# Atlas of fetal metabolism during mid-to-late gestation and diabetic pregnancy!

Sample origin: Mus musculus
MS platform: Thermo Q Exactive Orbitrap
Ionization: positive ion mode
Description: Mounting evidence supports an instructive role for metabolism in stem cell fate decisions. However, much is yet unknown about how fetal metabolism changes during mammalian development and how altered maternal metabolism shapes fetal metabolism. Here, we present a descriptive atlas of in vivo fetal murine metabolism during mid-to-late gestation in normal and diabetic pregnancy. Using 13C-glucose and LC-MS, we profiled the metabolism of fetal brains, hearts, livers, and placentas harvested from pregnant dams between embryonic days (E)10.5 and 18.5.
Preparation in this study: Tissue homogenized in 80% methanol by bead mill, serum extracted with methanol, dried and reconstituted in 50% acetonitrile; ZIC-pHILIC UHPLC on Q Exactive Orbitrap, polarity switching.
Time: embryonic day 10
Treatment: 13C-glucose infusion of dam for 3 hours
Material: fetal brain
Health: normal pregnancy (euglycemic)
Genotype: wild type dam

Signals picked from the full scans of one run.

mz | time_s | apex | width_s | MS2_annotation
590.3573 | 82 | 2.2e6 | 12 |
518.3366 | 82 | 8.7e5 | 12 |
504.3211 | 85 | 1.1e8 | 15 |
654.3284 | 85 | 1.9e7 | 17 |
487.2942 | 85 | 3.3e6 | 15 |
904.5854 | 85 | 2.1e6 | 17 |
351.2414 | 85 | 1.6e6 | 15 |
294.8594 | 85 | 1.3e6 | 11 |
637.3010 | 85 | 1.2e6 | 15 |
836.5390 | 85 | 1.2e6 | 17 |
72.7026 | 85 | 1.1e6 | 15 |
973.5820 | 85 | 1.1e6 | 15 |
801.5481 | 85 | 1.0e6 | 15 |
389.2515 | 85 | 9.8e5 | 17 |
990.6084 | 85 | 8.3e5 | 12 |
812.5398 | 85 | 7.9e5 | 17 |
750.5373 | 85 | 7.3e5 | 34 |
672.3389 | 85 | 6.5e5 | 17 |
434.7778 | 85 | 5.7e5 | 15 |
790.5331 | 85 | 5.7e5 | 25 |
290.1875 | 85 | 5.5e5 | 12 |
838.5517 | 85 | 5.2e5 | 15 |
792.5480 | 85 | 5.2e5 | 17 |
788.5422 | 85 | 4.9e5 | 15 |
540.4235 | 85 | 4.8e5 | 20 |
445.6338 | 85 | 4.5e5 | 14 |
876.5558 | 85 | 4.4e5 | 12 |
767.5364 | 85 | 4.2e5 | 12 |
762.5265 | 85 | 4.2e5 | 26 |
72.8141 | 85 | 3.7e5 | 12 |
384.5798 | 85 | 3.5e5 | 12 |
638.3336 | 88 | 7.2e6 | 20 |
808.5803 | 88 | 5.2e6 | 22 |
806.5650 | 88 | 3.9e6 | 20 |
902.5745 | 88 | 2.7e6 | 20 |
780.5496 | 88 | 2.3e6 | 22 |
256.8491 | 88 | 1.6e6 | 14 |
376.3401 | 88 | 1.3e6 | 34 |
836.6104 | 88 | 1.2e6 | 22 |
830.5648 | 88 | 1.0e6 | 22 |
621.3071 | 88 | 9.2e5 | 20 |
680.4772 | 88 | 9.2e5 | 15 |
441.7855 | 88 | 8.2e5 | 23 |
764.5172 | 88 | 7.9e5 | 17 |
728.5184 | 88 | 6.0e5 | 31 |
724.5238 | 88 | 5.9e5 | 29 |
526.3587 | 88 | 5.7e5 | 17 |
740.5182 | 88 | 5.6e5 | 34 |
804.5496 | 88 | 5.5e5 | 22 |
742.6330 | 88 | 5.3e5 | 22 |
628.1920 | 88 | 5.2e5 | 17 |
583.3751 | 88 | 4.9e5 | 17 |
748.5225 | 88 | 4.7e5 | 32 |
391.2820 | 88 | 4.5e5 | 25 |
544.3603 | 88 | 4.5e5 | 25 |
554.1730 | 88 | 4.4e5 | 17 |
86.9510 | 88 | 4.4e5 | 17 |
527.3336 | 88 | 4.1e5 | 22 |
70.9254 | 88 | 4.0e5 | 14 |
774.5385 | 88 | 3.8e5 | 20 |
557.5016 | 88 | 3.7e5 | 20 |
742.5336 | 88 | 3.4e5 | 22 |
362.9848 | 88 | 3.4e5 | 20 |
667.9466 | 88 | 3.1e5 | 11 |
502.3137 | 91 | 3.2e7 | 22 |
732.5496 | 91 | 2.0e7 | 25 |
760.5805 | 91 | 1.9e7 | 28 | PC 34:1, C42H82NO8P [M+H]+
758.5652 | 91 | 1.5e7 | 25 |
768.5652 | 91 | 9.8e6 | 20 |
782.5651 | 91 | 8.2e6 | 22 |
784.5803 | 91 | 6.1e6 | 25 |
485.2871 | 91 | 5.4e6 | 22 |
786.5964 | 91 | 5.3e6 | 28 | PC 36:2, C44H84NO8P [M+H]+
706.5342 | 91 | 4.8e6 | 28 | PC 30:0, C38H76NO8P [M+H]+
756.5495 | 91 | 4.0e6 | 25 |
338.3397 | 91 | 4.0e6 | 28 |
918.5724 | 91 | 3.6e6 | 20 |
810.5955 | 91 | 3.1e6 | 25 |
704.5185 | 91 | 3.0e6 | 25 |
384.7700 | 91 | 2.4e6 | 20 |
299.2565 | 91 | 1.9e6 | 19 |
834.5955 | 91 | 1.7e6 | 20 |
282.4052 | 91 | 1.7e6 | 25 |
450.3767 | 91 | 1.6e6 | 28 |
300.1970 | 91 | 1.5e6 | 25 |
766.5531 | 91 | 1.5e6 | 22 |
832.5799 | 91 | 1.4e6 | 22 |
81.3938 | 91 | 1.1e6 | 25 |
84.5083 | 91 | 9.7e5 | 25 |
84.2844 | 91 | 7.9e5 | 22 |
746.6008 | 91 | 7.8e5 | 22 |
744.5496 | 91 | 6.1e5 | 20 |
282.1462 | 91 | 6.1e5 | 22 |
714.6022 | 91 | 5.0e5 | 25 |
467.2764 | 91 | 4.9e5 | 22 |
718.5346 | 91 | 4.7e5 | 37 |
594.5992 | 91 | 4.3e5 | 22 |
84.6198 | 91 | 4.1e5 | 25 |
422.3454 | 91 | 3.7e5 | 28 |
794.6003 | 91 | 3.7e5 | 25 |
792.5852 | 91 | 3.5e5 | 14 |
509.2768 | 91 | 3.4e5 | 35 |
71.0849 | 91 | 3.1e5 | 11 |
900.5594 | 91 | 3.1e5 | 14 |
734.5638 | 93 | 7.4e6 | 28 |
730.5340 | 93 | 4.8e6 | 25 |
619.6101 | 93 | 4.0e6 | 22 |
282.2291 | 93 | 3.7e6 | 19 |
591.5789 | 93 | 3.2e6 | 28 |
310.3086 | 93 | 3.1e6 | 28 |
466.1729 | 93 | 1.4e6 | 19 |
390.3192 | 93 | 1.3e6 | 25 |
563.5114 | 93 | 1.3e6 | 25 |
271.2253 | 93 | 1.3e6 | 16 |
563.4113 | 93 | 1.2e6 | 19 |
452.3192 | 93 | 1.2e6 | 19 |
468.1889 | 93 | 1.1e6 | 19 |
282.3076 | 93 | 1.0e6 | 16 |
754.5339 | 93 | 1.0e6 | 25 |
293.1891 | 93 | 9.8e5 | 22 |
247.2408 | 93 | 9.5e5 | 28 |
280.2143 | 93 | 9.3e5 | 19 |
288.2517 | 93 | 8.6e5 | 19 |
282.3028 | 93 | 7.5e5 | 28 |
678.5024 | 93 | 7.0e5 | 31 |
916.5571 | 93 | 6.7e5 | 14 |
451.1619 | 93 | 6.1e5 | 19 |
362.7567 | 93 | 6.0e5 | 25 |
313.2354 | 93 | 5.9e5 | 19 |
379.2458 | 93 | 5.3e5 | 28 |
341.3144 | 93 | 5.3e5 | 31 |
373.2927 | 93 | 5.3e5 | 22 |
312.3241 | 93 | 5.0e5 | 28 |
323.3039 | 93 | 4.9e5 | 28 |
226.2154 | 93 | 4.7e5 | 25 |
599.3874 | 93 | 4.5e5 | 22 |
81.5053 | 93 | 4.3e5 | 19 |
746.5641 | 93 | 4.3e5 | 31 |
445.9680 | 93 | 4.2e5 | 17 |
716.5175 | 93 | 4.0e5 | 25 |
355.2824 | 93 | 3.9e5 | 28 |
283.1551 | 93 | 3.9e5 | 36 |
375.3086 | 93 | 3.8e5 | 25 |
408.3660 | 93 | 3.5e5 | 14 |
416.2255 | 93 | 3.4e5 | 14 |
301.3194 | 93 | 3.4e5 | 25 |
133.1003 | 93 | 3.4e5 | 19 |
280.3888 | 93 | 3.3e5 | 22 |
336.3088 | 93 | 3.1e5 | 28 |
362.2879 | 93 | 3.1e5 | 17 |
778.5338 | 93 | 3.1e5 | 16 |
282.2773 | 96 | 6.1e8 | 31 |
563.5479 | 96 | 2.9e8 | 25 |
280.2621 | 96 | 1.7e8 | 28 |
561.5325 | 96 | 6.5e7 | 25 |
299.3039 | 96 | 2.8e7 | 31 | C18H39N2O+
297.2883 | 96 | 1.7e7 | 28 |
284.2930 | 96 | 1.5e7 | 31 |
263.2355 | 96 | 5.9e6 | 28 | C18H31O+
535.5171 | 96 | 3.9e6 | 25 |
304.1736 | 96 | 1.0e6 | 22 |
668.4604 | 96 | 7.8e5 | 17 |
617.5947 | 96 | 6.1e5 | 22 |
442.3350 | 96 | 4.8e5 | 20 |
359.3136 | 96 | 4.7e5 | 22 |
589.5633 | 96 | 4.3e5 | 25 |
83.0847 | 96 | 4.1e5 | 25 |
438.3765 | 96 | 4.0e5 | 22 |
325.3195 | 96 | 4.0e5 | 39 |
500.3761 | 96 | 3.9e5 | 17 |
337.1991 | 96 | 3.8e5 | 25 |
357.2981 | 96 | 3.7e5 | 25 |
292.2826 | 96 | 3.7e5 | 23 |
343.2573 | 96 | 3.7e5 | 23 |
348.3089 | 96 | 3.5e5 | 45 |
304.2465 | 96 | 3.5e5 | 22 |
718.5701 | 96 | 3.2e5 | 31 |
212.1997 | 96 | 3.1e5 | 34 |
729.5219 | 96 | 3.1e5 | 31 |
404.2047 | 99 | 3.6e7 | 23 | C22H30NO6+
537.5326 | 99 | 3.3e7 | 28 | C34H69N2O2+
256.2621 | 99 | 2.7e7 | 31 |
296.2566 | 99 | 1.1e7 | 23 |
387.1779 | 99 | 1.1e7 | 23 |
298.2723 | 99 | 9.8e6 | 25 |
559.5170 | 99 | 5.2e6 | 22 |
243.1817 | 99 | 3.5e6 | 28 |
563.5940 | 99 | 1.6e6 | 25 |
245.2251 | 99 | 1.1e6 | 28 |
70.5686 | 99 | 1.1e6 | 31 |
593.5952 | 99 | 1.0e6 | 28 |
403.1731 | 99 | 1.0e6 | 23 |
703.5716 | 99 | 1.0e6 | 31 |
282.2519 | 99 | 9.5e5 | 28 |
280.2752 | 99 | 8.5e5 | 22 |
270.2411 | 99 | 8.0e5 | 20 |
279.1580 | 99 | 7.3e5 | 28 |
358.3659 | 99 | 6.2e5 | 28 |
297.2407 | 99 | 6.1e5 | 22 |
140.8851 | 99 | 5.9e5 | 25 |
